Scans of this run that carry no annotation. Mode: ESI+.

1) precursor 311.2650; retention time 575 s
95.087 100
95.055 60
73.030 56
279.119 55
93.070 45
95.082 43
293.154 41
96.092 38
93.079 34
81.071 27

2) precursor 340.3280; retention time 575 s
221.083 100
133.107 76
299.219 63
235.153 58
88.079 48
71.086 40
103.032 40
292.220 40
171.050 37
93.037 33

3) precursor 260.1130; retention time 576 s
245.118 100
118.919 23
191.082 22
197.113 21
136.936 19
201.045 16
116.052 12
202.136 12
118.925 11
174.096 11

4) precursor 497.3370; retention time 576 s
415.096 100
87.084 87
173.095 62
207.239 62
310.117 62
305.026 59
233.109 56
299.162 56
355.152 56
99.994 54

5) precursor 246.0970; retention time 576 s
231.106 100
124.092 25
231.120 17
230.105 14
124.086 14
232.115 12
107.065 7
216.084 7
148.090 6
188.091 5

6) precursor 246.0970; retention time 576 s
231.103 100
124.088 71
107.061 16
232.137 13
232.110 10
217.100 10
123.082 9
232.093 9
203.082 8
217.118 8

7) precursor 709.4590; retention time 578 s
407.165 100
261.035 67
409.126 67
550.391 63
321.230 53
235.144 49
430.229 45
383.185 43
433.086 39
549.314 39

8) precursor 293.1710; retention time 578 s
163.057 100
279.128 84
253.128 61
231.107 52
149.047 52
249.073 51
185.118 49
163.160 48
276.178 43
169.910 42

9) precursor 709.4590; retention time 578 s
701.664 100
551.354 66
582.961 66
565.592 50
248.167 48
608.398 48
596.735 44
353.221 40
430.899 40
693.528 40

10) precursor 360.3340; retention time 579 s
268.299 100
91.055 64
269.305 11
92.059 3

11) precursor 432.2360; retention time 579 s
311.294 100
311.315 15
350.866 14
312.299 10
118.087 9
245.113 8
391.135 7
391.202 6
391.220 5
245.202 4

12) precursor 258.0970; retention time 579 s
215.089 100
212.107 68
185.122 46
158.027 44
191.094 32
256.104 31
126.014 29
119.053 28
229.108 28
216.098 27

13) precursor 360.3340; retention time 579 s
268.300 100
91.054 63
269.302 16
92.063 3

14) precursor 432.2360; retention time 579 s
311.290 100
341.215 26
203.035 17
292.136 17
312.296 16
295.180 16
155.115 12
331.241 12
344.293 12
275.059 12

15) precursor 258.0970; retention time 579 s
243.110 100
242.106 68
244.097 63
159.119 61
243.096 58
215.085 48
81.070 43
202.076 36
202.175 35
133.094 34

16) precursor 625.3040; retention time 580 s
210.093 100
210.081 40
411.202 35
528.660 25
309.132 24
138.069 17
110.043 15
311.147 12
525.246 11
484.378 10

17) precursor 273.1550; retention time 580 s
255.178 100
240.150 17
212.158 13
256.179 12
227.184 9
225.131 8
157.107 6
185.095 6
175.111 6
174.097 4

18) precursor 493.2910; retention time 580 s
313.228 100
136.922 33
205.107 33
365.184 32
365.006 28
388.216 28
319.181 26
346.203 26
249.157 24
362.065 24

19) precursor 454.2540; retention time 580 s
164.120 100
454.250 77
372.165 61
397.201 47
89.060 44
270.104 44
367.261 44
99.087 42
225.166 42
302.174 42

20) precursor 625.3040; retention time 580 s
210.092 100
210.080 70
310.134 32
238.117 24
337.185 19
138.068 15
309.136 15
506.289 14
337.167 14
211.093 14

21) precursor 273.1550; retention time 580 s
255.173 100
240.152 38
255.189 23
225.127 21
227.179 16
185.099 16
157.095 12
175.119 11
147.013 10
255.101 10

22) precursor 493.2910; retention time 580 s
198.869 100
371.247 82
133.090 76
355.035 55
343.042 53
181.120 50
293.250 48
175.160 47
247.101 45
453.284 45

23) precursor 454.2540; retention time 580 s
454.249 100
371.167 97
266.093 92
259.164 88
414.261 75
189.100 71
261.217 68
372.186 63
302.216 58
374.097 56

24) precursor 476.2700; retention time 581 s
437.047 100
100.112 44
283.234 42
459.250 41
340.187 40
209.176 38
398.236 33
154.085 32
435.145 32
374.846 30

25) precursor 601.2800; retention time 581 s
210.087 100
502.257 57
234.963 38
359.180 38
237.076 33
412.199 29
321.144 21
107.971 17
123.042 17
265.124 17

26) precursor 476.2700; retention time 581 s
262.056 100
150.006 45
278.115 32
351.134 30
238.164 28
343.747 28
261.040 25
291.122 24
369.815 24
259.845 22

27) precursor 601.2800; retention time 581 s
210.084 100
502.258 33
309.138 30
110.033 21
589.334 19
311.157 18
487.280 18
583.266 17
156.187 16
257.973 16

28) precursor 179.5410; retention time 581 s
98.963 100
121.029 67
166.080 27
56.965 9
96.973 9
139.054 8
57.936 7
65.044 6
137.022 6
165.058 5

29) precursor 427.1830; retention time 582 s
311.296 100
210.087 9
203.870 5
305.358 3
100.081 2
266.078 2
84.965 2
243.119 2

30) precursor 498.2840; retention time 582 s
272.965 100
456.331 100
437.280 74
339.086 63
198.195 56
301.116 56
388.799 49
453.268 40
439.261 37
455.309 37

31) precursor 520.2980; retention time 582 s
508.069 100
431.507 96
319.228 85
480.234 83
104.982 80
283.096 74
238.904 72
361.052 72
322.001 65
389.761 63

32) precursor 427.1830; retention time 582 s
311.296 100
210.088 10
110.036 5
210.097 4
307.276 3
193.091 3
281.245 2
110.042 2

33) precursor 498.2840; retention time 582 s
358.089 100
357.650 98
458.197 95
472.455 90
334.931 78
339.001 76
308.992 73
407.324 73
228.134 66
133.107 63

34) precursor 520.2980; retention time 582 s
321.182 100
109.103 52
214.102 40
406.090 39
124.083 33
164.003 32
138.062 29
203.092 29
321.105 29
207.106 28

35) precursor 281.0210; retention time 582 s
134.096 100
202.058 83
67.057 55
143.092 55
175.151 54
77.040 47
265.143 44
81.070 42
235.181 41
142.907 39

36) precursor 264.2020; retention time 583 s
221.128 100
235.138 46
147.127 25
249.121 22
98.064 21
121.101 18
222.136 17
95.086 17
166.127 15
124.093 15

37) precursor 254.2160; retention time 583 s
172.171 100
95.088 19
93.074 15
198.094 14
83.078 12
88.076 12
79.061 11
197.996 8
102.080 8
170.160 8

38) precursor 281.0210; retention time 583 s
265.031 100
199.927 91
251.163 74
99.091 65
109.014 65
71.051 62
253.108 58
211.093 57
95.090 49
208.125 45

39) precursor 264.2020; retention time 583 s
136.936 100
221.123 98
235.142 89
138.097 82
223.133 65
222.128 64
236.153 53
220.115 51
222.114 50
246.221 49

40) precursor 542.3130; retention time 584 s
534.667 100
301.047 64
533.020 64
235.172 47
229.080 44
411.108 44
457.133 40
409.329 39
163.080 38
458.731 38

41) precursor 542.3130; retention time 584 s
410.096 100
363.224 71
311.886 52
535.533 49
497.156 43
501.255 43
254.174 40
281.198 40
341.026 39
400.181 39

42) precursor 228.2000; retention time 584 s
102.094 100
88.076 99
102.087 24
95.088 15
116.110 15
210.231 13
130.122 9
55.052 7
57.069 7
100.929 7

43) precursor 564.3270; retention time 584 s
441.813 100
284.083 89
358.316 82
465.822 72
350.161 58
379.206 58
349.171 56
504.341 53
289.106 51
513.550 47

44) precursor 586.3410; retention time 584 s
564.345 100
502.138 65
415.250 47
289.267 44
499.290 44
146.026 35
193.107 35
356.231 35
529.146 35
463.128 34

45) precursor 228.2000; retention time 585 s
88.076 100
102.091 53
116.105 36
116.113 12
74.065 11
100.957 11
102.100 9
74.059 8
81.074 6
109.100 6

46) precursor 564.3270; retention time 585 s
441.802 100
547.478 61
484.993 45
164.143 43
361.198 43
417.056 39
438.063 39
464.074 39
551.327 37
386.932 34

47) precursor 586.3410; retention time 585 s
586.335 100
569.342 31
371.165 17
169.006 12
285.005 11
352.754 11
354.151 11
574.476 11
159.124 10
359.140 10

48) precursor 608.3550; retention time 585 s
406.158 100
102.070 72
606.487 67
590.411 65
402.180 63
297.098 61
140.075 54
301.139 54
394.018 52
207.134 46

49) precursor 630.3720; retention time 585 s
281.184 100
201.012 75
607.349 75
383.214 73
394.808 70
576.648 61
613.330 59
111.074 57
221.186 57
458.302 57

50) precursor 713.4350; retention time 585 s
713.444 100
547.081 4
247.139 3
283.274 3
672.377 3
221.116 3
279.983 2
655.767 2
180.903 2
383.871 2

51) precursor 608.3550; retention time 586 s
586.340 100
245.109 88
544.384 83
591.387 80
550.917 76
533.234 73
310.995 71
342.120 71
554.335 71
306.099 68

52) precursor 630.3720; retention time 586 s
424.275 100
189.053 27
479.738 25
399.228 22
449.040 20
402.230 18
337.171 17
550.540 17
430.223 15
471.317 15

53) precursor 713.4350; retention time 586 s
713.441 100
283.283 6
402.176 5
463.918 4
570.380 4
117.091 4
682.370 4
708.075 3
537.243 3
471.277 3

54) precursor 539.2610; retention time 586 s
153.099 100
214.010 87
179.111 72
211.088 56
339.133 37
394.225 35
236.940 33
488.213 30
466.306 28
493.286 28

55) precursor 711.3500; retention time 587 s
711.357 100
651.346 3
174.037 2
592.342 1
670.077 1
283.271 1
121.066 1
671.382 1
535.824 1
672.271 1

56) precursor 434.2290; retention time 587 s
313.201 100
353.252 80
393.266 72
349.183 62
392.093 61
226.115 59
122.959 49
198.939 46
150.056 44
311.183 44

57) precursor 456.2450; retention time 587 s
415.230 100
399.197 66
239.095 53
105.038 43
244.074 36
401.290 34
376.180 32
185.098 31
205.069 31
210.186 31

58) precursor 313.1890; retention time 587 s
253.197 100
155.090 50
254.194 32
197.138 31
211.151 26
159.118 25
142.073 21
183.114 17
173.134 16
156.087 15

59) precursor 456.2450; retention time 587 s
397.193 100
207.108 63
277.149 63
399.175 55
359.187 54
357.152 51
181.088 49
167.996 46
218.830 46
368.215 45

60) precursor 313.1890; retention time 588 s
253.202 100
253.192 48
211.147 45
155.086 42
117.070 36
159.115 25
253.216 19
155.094 16
240.080 15
95.089 14

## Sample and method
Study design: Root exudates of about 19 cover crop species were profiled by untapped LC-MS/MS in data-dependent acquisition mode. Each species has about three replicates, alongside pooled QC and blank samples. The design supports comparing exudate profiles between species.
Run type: blank
Data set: CoverCrop RootExudates LCMS/MS DDA
